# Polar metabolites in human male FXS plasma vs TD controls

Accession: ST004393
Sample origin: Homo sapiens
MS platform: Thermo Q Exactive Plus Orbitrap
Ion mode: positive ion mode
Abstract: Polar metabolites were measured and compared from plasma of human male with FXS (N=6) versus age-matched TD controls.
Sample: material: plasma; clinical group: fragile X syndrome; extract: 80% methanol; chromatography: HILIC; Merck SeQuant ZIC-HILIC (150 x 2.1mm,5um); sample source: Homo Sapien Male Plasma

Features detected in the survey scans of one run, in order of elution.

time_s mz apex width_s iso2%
386 200.058 6.6e4 36 -
386 125.084 6.5e4 11 -
388 76.095 4.2e5 13 -
388 80.050 2.8e5 44 -
388 196.063 2.2e5 16 -
388 120.102 1.8e5 66 -
388 787.602 1.8e5 27 -
388 210.123 1.2e5 33 -
388 234.123 1.2e5 17 -
388 73.078 1.2e5 17 -
388 118.073 1.2e5 14 -
388 374.213 1.1e5 7 -
388 177.087 9.4e4 10 -
388 617.178 9.4e4 13 -
388 175.086 8.4e4 39 -
388 179.081 8.3e4 40 -
388 226.107 7.8e4 14 -
388 170.081 7.7e4 20 -
388 124.039 7.4e4 42 -
388 204.113 6.0e4 10 -
389 158.129 3.8e5 112 -
389 118.090 3.8e5 14 -
389 100.076 3.1e5 20 -
389 160.108 2.9e5 14 -
389 107.061 1.5e5 70 -
389 199.107 1.3e5 64 -
389 336.120 1.2e5 11 -
389 82.066 1.1e5 23 -
389 177.138 5.3e4 9 -
391 172.116 3.6e5 275 -
391 222.108 1.6e5 16 -
391 298.161 1.4e5 11 -
391 183.079 8.7e4 64 -
391 221.128 8.3e4 14 -
392 144.113 3.9e5 90 -
392 142.097 2.6e5 56 -
392 137.059 1.7e5 79 -
392 142.134 1.7e5 11 -
392 156.113 1.7e5 99 -
392 147.076 1.5e5 9 -
392 249.144 1.5e5 21 -
392 143.154 1.5e5 157 -
392 105.122 1.4e5 47 -
392 428.275 1.3e5 51 -
392 304.175 1.1e5 19 -
392 131.081 9.5e4 34 -
392 310.114 9.3e4 44 -
392 147.047 7.8e4 9 -
392 103.123 7.8e4 44 -
392 239.149 7.0e4 39 -
392 101.116 5.8e4 9 -
394 208.144 2.8e5 245 -
394 139.086 2.7e5 173 -
394 151.086 1.6e5 74 -
394 197.128 1.5e5 43 -
394 136.087 1.5e5 71 -
394 521.511 1.5e5 17 -
394 214.099 1.5e5 37 -
394 118.074 1.3e5 19 -
394 156.149 1.0e5 44 -
394 150.112 9.0e4 46 -
394 253.147 7.7e4 41 -
394 215.094 6.9e4 21 -
394 155.137 6.7e4 13 -
394 200.139 6.6e4 11 -
394 106.053 6.6e4 7 -
395 175.144 1.2e5 61 -
395 190.097 1.1e5 34 -
395 170.064 8.0e4 14 -
395 87.056 5.4e4 14 -
396 176.118 1.4e5 69 -
396 121.076 1.0e5 63 -
396 239.248 9.2e4 46 -
396 209.128 9.0e4 17 -
398 74.079 4.1e5 6 -
398 365.105 1.9e5 6 -
398 180.138 1.8e5 74 -
398 189.159 1.4e5 34 -
398 71.062 1.1e5 20 -
398 108.045 8.1e4 9 -
398 174.102 8.0e4 16 -
398 282.202 7.8e4 10 -
398 206.153 6.6e4 7 -
399 116.081 3.3e5 6 -
399 170.129 2.1e5 88 -
399 192.113 2.0e5 46 -
399 165.102 2.0e5 81 -
399 316.189 1.7e5 41 -
399 144.138 1.4e5 56 -
399 251.054 1.3e5 14 -
399 252.048 1.3e5 27 -
399 236.072 1.2e5 37 -
401 368.166 2.9e5 11 -
401 384.143 2.2e5 7 -
401 126.091 1.7e5 16 -
401 142.086 1.6e5 53 -
401 245.149 1.5e5 17 -
401 193.133 1.5e5 70 -
401 222.112 1.5e5 27 -
401 264.191 1.4e5 49 -
